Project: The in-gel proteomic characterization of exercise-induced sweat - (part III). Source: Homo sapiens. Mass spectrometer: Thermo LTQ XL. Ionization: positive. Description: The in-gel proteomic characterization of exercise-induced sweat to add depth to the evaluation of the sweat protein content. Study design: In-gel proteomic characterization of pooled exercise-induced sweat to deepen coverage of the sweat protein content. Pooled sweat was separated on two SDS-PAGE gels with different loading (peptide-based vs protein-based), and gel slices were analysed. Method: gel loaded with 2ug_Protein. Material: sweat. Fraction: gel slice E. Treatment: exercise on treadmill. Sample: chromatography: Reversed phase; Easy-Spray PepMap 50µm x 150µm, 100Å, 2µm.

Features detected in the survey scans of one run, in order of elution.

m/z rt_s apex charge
561.795 1227 2.7e4 -
1162.539 1227 2.5e4 -
592.253 1227 2.4e4 -
411.224 1227 2.2e4 -
434.239 1227 2.0e4 -
952.495 1234 2.8e5 2
591.316 1234 2.1e5 2
746.402 1234 1.7e5 -
381.212 1234 1.5e5 -
480.280 1234 1.4e5 -
383.228 1234 1.3e5 -
629.326 1234 9.0e4 -
353.218 1234 8.7e4 -
830.953 1234 8.1e4 2
412.217 1234 5.5e4 -
425.213 1234 4.5e4 -
496.287 1234 4.4e4 -
723.377 1234 4.2e4 -
533.262 1234 4.1e4 -
1086.095 1234 3.0e4 -
586.246 1234 2.9e4 -
866.423 1234 2.4e4 -
590.258 1234 2.0e4 -
638.313 1234 1.4e4 -
634.305 1241 2.7e5 -
1003.467 1241 2.0e5 2
669.313 1241 1.7e5 3
471.477 1241 1.4e5 2
628.629 1241 1.2e5 3
634.973 1241 1.2e5 -
471.727 1241 1.2e5 2
476.733 1241 1.1e5 -
951.455 1241 8.3e4 -
502.236 1241 7.9e4 -
502.487 1241 7.6e4 -
951.955 1241 4.5e4 -
558.596 1241 4.1e4 -
388.254 1241 3.1e4 -
641.667 1241 2.9e4 -
603.344 1241 2.8e4 -
385.135 1241 2.8e4 -
858.468 1241 2.1e4 -
499.286 1241 1.8e4 -
531.092 1241 1.5e4 -
660.630 1248 7.0e4 -
781.444 1248 4.3e4 -
577.258 1255 3.0e4 -
397.171 1255 2.1e4 -
1138.489 1262 2.2e5 -
385.218 1262 2.0e4 -
511.738 1262 1.3e4 -
592.219 1262 1.2e4 -
447.184 1262 9.0e3 -
827.366 1270 6.2e4 -
945.416 1270 5.4e4 -
692.841 1270 5.1e4 -
547.267 1270 1.8e4 -
807.379 1270 1.2e4 -
379.711 1277 2.7e5 2
590.324 1277 2.2e5 -
542.257 1277 1.3e5 -
535.263 1277 4.1e4 -
967.474 1277 3.5e4 -
514.279 1277 3.1e4 -
1001.421 1277 2.1e4 -
520.245 1277 1.3e4 -
744.460 1284 2.7e5 1
554.274 1284 2.4e5 2
845.446 1284 2.4e5 -
908.446 1284 1.5e5 1
1107.542 1284 1.4e5 -
423.226 1284 1.4e5 -
534.275 1284 1.2e5 -
560.278 1284 1.1e5 2
489.277 1284 8.7e4 -
745.382 1284 7.8e4 -
616.340 1284 4.4e4 -
766.442 1284 3.6e4 -
567.277 1284 1.1e4 -
545.766 1291 1.7e5 2
545.781 1291 7.9e4 -
890.413 1291 6.6e4 -
1090.561 1291 6.4e4 -
759.375 1291 5.2e4 -
508.985 1291 7.3e3 -
644.294 1299 4.0e4 -
655.966 1299 3.1e4 -
526.778 1307 1.4e5 -
655.299 1307 7.7e4 -
820.358 1307 2.3e4 -
800.381 1307 2.0e4 -
383.007 1307 1.4e4 -
522.262 1315 2.7e5 3
782.890 1315 1.9e5 -
563.268 1315 1.4e5 2
459.004 1315 4.5e4 -
465.022 1315 4.0e4 -
890.470 1315 2.4e4 -
466.998 1315 2.3e4 -
666.300 1322 2.4e5 3
998.947 1322 1.1e5 1
814.372 1322 9.5e4 -
471.742 1322 4.4e4 -
660.631 1322 4.0e4 -
484.066 1330 1.3e5 -
761.429 1337 2.9e5 1
1417.553 1337 2.4e5 1
1774.183 1337 2.2e5 2
1418.055 1337 1.9e5 -
512.196 1337 1.8e5 -
1610.606 1337 1.6e5 2
1487.628 1337 1.4e5 1
1454.570 1337 1.4e5 -
1447.074 1337 1.4e5 -
1074.741 1337 1.2e5 -
1341.571 1337 1.1e5 -
402.245 1337 1.0e5 -
1455.071 1337 9.3e4 -
1286.498 1337 9.1e4 -
1286.833 1337 5.5e4 -
915.407 1342 2.8e5 2
525.240 1342 2.7e5 -
477.734 1342 2.5e5 -
910.430 1342 2.5e5 -
579.349 1342 2.4e5 -
1672.647 1342 2.2e5 2
624.311 1342 2.2e5 -
454.203 1342 2.1e5 -
1103.585 1342 2.1e5 -
1251.668 1342 2.1e5 1
553.271 1342 2.0e5 -
516.776 1342 1.8e5 -
527.269 1342 1.8e5 -
1006.528 1342 1.8e5 1
552.295 1342 1.8e5 -
353.218 1342 1.7e5 -
549.948 1342 1.7e5 -
606.286 1342 1.7e5 -
879.937 1342 1.7e5 -
723.380 1342 1.7e5 -
626.837 1342 1.7e5 -
355.233 1342 1.6e5 -
482.296 1342 1.5e5 -
580.955 1342 1.4e5 -
1080.760 1342 1.3e5 -
910.931 1342 1.3e5 -
597.305 1342 1.2e5 -
583.343 1342 1.2e5 -
353.156 1342 1.2e5 -
920.910 1342 1.2e5 -
935.491 1342 1.2e5 -
383.695 1342 1.2e5 -
705.353 1342 1.1e5 -
918.413 1342 1.1e5 -
397.218 1342 9.9e4 -
914.903 1342 9.9e4 -
452.286 1342 9.9e4 -
505.603 1342 9.8e4 -
425.213 1342 9.7e4 -
605.283 1342 8.7e4 3
424.193 1342 8.2e4 -
452.747 1342 7.4e4 -
480.209 1342 7.1e4 -
1619.093 1342 6.3e4 -
1336.025 1342 5.7e4 -
496.286 1346 1.3e5 -
581.289 1346 6.4e4 -
586.269 1349 2.6e5 2
587.258 1349 2.6e5 -
377.198 1349 2.6e5 2
981.499 1349 2.6e5 1
1171.532 1349 2.4e5 1
457.240 1349 2.4e5 -
594.251 1349 2.3e5 2
1128.070 1349 2.3e5 -
774.312 1349 2.2e5 -
736.360 1349 2.2e5 1
597.250 1349 2.1e5 1
1225.491 1349 2.0e5 1
400.218 1349 1.9e5 -
414.197 1349 1.9e5 -
519.763 1349 1.8e5 -
1192.492 1349 1.8e5 -
468.208 1349 1.7e5 -
382.208 1349 1.7e5 -
543.240 1349 1.6e5 -
782.364 1349 1.6e5 -
445.035 1349 1.5e5 -
880.450 1349 1.4e5 -
356.145 1349 1.2e5 -
399.235 1349 1.2e5 -
1038.522 1349 1.2e5 -
1039.500 1349 1.2e5 -
653.326 1349 1.2e5 -
1187.498 1349 1.1e5 1
613.245 1349 9.7e4 -
454.264 1349 9.4e4 -
587.759 1349 8.9e4 -
1203.465 1349 8.5e4 -
355.161 1349 8.3e4 -
781.383 1349 8.2e4 -
484.202 1349 8.0e4 -
610.219 1349 7.8e4 -
423.187 1349 7.6e4 -
708.138 1349 7.5e4 -
852.456 1349 6.9e4 -
467.176 1349 6.0e4 -
588.746 1349 5.9e4 -
440.213 1349 4.3e4 -
686.155 1349 4.2e4 -
1180.479 1353 2.1e5 -
555.770 1353 2.1e5 2
798.376 1353 1.6e5 1
596.748 1353 1.6e5 -
590.743 1353 1.5e5 -
602.235 1353 1.4e5 2
486.218 1353 1.3e5 -
595.238 1353 1.3e5 2
423.054 1353 9.3e4 -
1139.550 1353 8.9e4 2
462.085 1353 8.8e4 -
774.814 1353 7.5e4 -
386.166 1353 7.0e4 -
506.239 1353 6.5e4 -
793.288 1353 6.3e4 -
605.744 1353 5.7e4 -
990.951 1357 2.6e5 2
597.640 1357 8.4e4 3
389.176 1357 6.2e4 -
877.888 1357 5.1e4 -
999.447 1357 4.8e4 -
607.738 1357 4.2e4 -
654.965 1362 1.0e5 3
501.916 1369 1.7e5 -
1006.477 1369 1.7e5 1
807.400 1369 1.5e5 1
694.314 1369 9.6e4 -
791.386 1369 9.0e4 1
503.741 1369 8.0e4 -
623.277 1369 6.8e4 -
727.388 1369 4.6e4 -
1607.127 1376 1.3e5 -
1072.423 1376 1.1e5 -
1120.103 1376 6.1e4 3
503.106 1376 1.7e4 -
617.335 1384 2.0e5 -
445.016 1384 9.6e4 -
474.977 1384 5.5e4 -
522.262 1384 5.1e4 -
465.022 1384 4.9e4 -
664.376 1391 1.4e5 -
381.219 1391 1.1e5 -
788.355 1391 1.1e5 -
566.310 1391 1.0e5 -
402.245 1391 9.8e4 -
572.998 1391 2.7e4 -
528.313 1399 1.6e5 -
657.355 1399 1.3e5 -
787.291 1405 2.6e5 -
629.656 1405 2.5e5 3
698.372 1405 2.3e5 -
628.301 1405 2.2e5 3
1193.480 1405 1.8e5 -
554.304 1405 1.4e5 -
700.360 1405 1.2e5 -
1142.585 1405 1.0e5 -
1064.608 1405 9.3e4 -
532.807 1405 8.1e4 -
1015.414 1409 1.8e5 2
1987.881 1409 1.4e5 -
663.621 1409 1.3e5 -
1020.902 1409 1.2e5 -
639.971 1409 1.1e5 -
638.820 1409 9.0e4 -
958.951 1409 6.9e4 -
1351.525 1409 6.7e4 -
428.192 1409 6.1e4 -
826.346 1413 2.7e5 -
836.300 1413 2.0e5 1
450.198 1413 1.9e5 -
410.668 1413 1.7e5 -
382.689 1413 1.7e5 2
422.202 1413 1.4e5 -
880.302 1413 1.3e5 -
847.305 1413 1.2e5 -
807.343 1413 1.1e5 -
980.402 1413 1.0e5 -
636.276 1413 8.1e4 -
835.293 1413 6.6e4 -
950.440 1413 5.8e4 -
385.255 1417 2.9e5 1
725.429 1417 2.0e5 1
359.192 1417 1.7e5 -
597.307 1417 1.4e5 3
562.297 1417 1.4e5 -
353.218 1417 1.1e5 -
628.376 1417 1.0e5 -
363.218 1417 9.8e4 -
964.430 1417 9.7e4 -
654.393 1417 9.3e4 -
475.724 1417 8.0e4 -
970.447 1417 7.6e4 -
682.387 1417 7.4e4 -
454.266 1417 6.5e4 -
435.900 1417 5.2e4 -
864.490 1422 1.7e5 1
948.465 1422 1.2e5 -
602.313 1422 7.2e4 -
372.224 1422 7.0e4 -
441.234 1422 5.4e4 -
433.736 1422 5.2e4 -
602.646 1422 3.6e4 -
485.728 1427 5.9e4 -
459.004 1427 3.7e4 -
1141.584 1433 1.9e5 -
683.361 1438 2.7e5 1
669.835 1438 2.6e5 2
990.939 1438 2.2e5 -
1132.525 1438 2.0e5 -
586.308 1438 1.4e5 -
886.420 1438 7.1e4 -
351.202 1438 6.0e4 -
472.230 1438 5.3e4 -
514.717 1443 2.5e5 1
588.324 1443 2.4e5 -
1012.463 1443 2.3e5 1
474.281 1443 1.3e5 -
507.723 1443 1.0e5 2
822.424 1443 8.6e4 -
694.366 1443 7.6e4 -
517.726 1443 6.9e4 -
529.250 1443 6.7e4 -
642.335 1443 6.4e4 -
529.286 1443 6.0e4 -
522.703 1443 6.0e4 -
1044.399 1443 4.8e4 -
528.203 1443 3.5e4 -
361.198 1448 1.9e5 -
517.265 1448 1.4e5 -
356.200 1448 1.3e5 2
587.315 1448 1.3e5 -
760.367 1448 1.2e5 1
487.231 1448 1.1e5 2
614.303 1448 9.5e4 -
415.209 1448 8.8e4 -
1034.445 1448 8.5e4 1
557.282 1448 7.4e4 -
942.478 1448 4.2e4 -
457.255 1448 3.4e4 -
406.197 1452 2.9e5 -
1085.540 1452 2.6e5 -
500.318 1452 2.5e5 -
976.514 1452 2.4e5 -
460.287 1452 2.4e5 -
548.165 1452 1.9e5 -
389.250 1452 1.8e5 -
590.628 1452 1.6e5 -
389.203 1452 1.2e5 -
895.350 1452 8.9e4 -
443.223 1452 7.3e4 -
1214.584 1457 2.9e5 -
802.364 1457 2.5e5 2
817.350 1457 2.2e5 2
812.374 1457 1.4e5 2
654.966 1457 1.4e5 3
1334.175 1461 1.9e5 3
665.308 1461 1.7e5 -
1285.491 1461 1.6e5 3
1377.630 1461 1.1e5 -
689.317 1461 7.7e4 -
512.196 1461 6.1e4 -
1336.025 1475 2.4e5 2
1178.128 1475 1.3e5 -
1772.119 1475 9.3e4 -
1082.557 1483 2.5e5 -
554.304 1483 2.5e5 -
733.901 1483 2.4e5 2
660.309 1483 2.2e5 3
542.283 1483 1.9e5 -
359.028 1483 5.0e4 -
1023.371 1496 2.5e5 1
717.370 1496 2.0e5 -
601.978 1496 1.9e5 3
1173.110 1496 1.4e5 3
1760.163 1496 6.0e4 2
377.679 1500 2.8e5 -
744.403 1500 2.6e5 1
967.544 1500 2.5e5 -
793.351 1500 2.4e5 -
1555.766 1500 2.3e5 -
872.460 1500 2.1e5 1
470.747 1500 2.1e5 2
737.323 1500 2.0e5 -
444.224 1500 2.0e5 -
515.260 1500 1.9e5 -
799.356 1500 1.5e5 2
1554.764 1500 1.5e5 -
566.277 1500 1.5e5 -
415.244 1500 1.5e5 -
537.244 1500 1.4e5 -
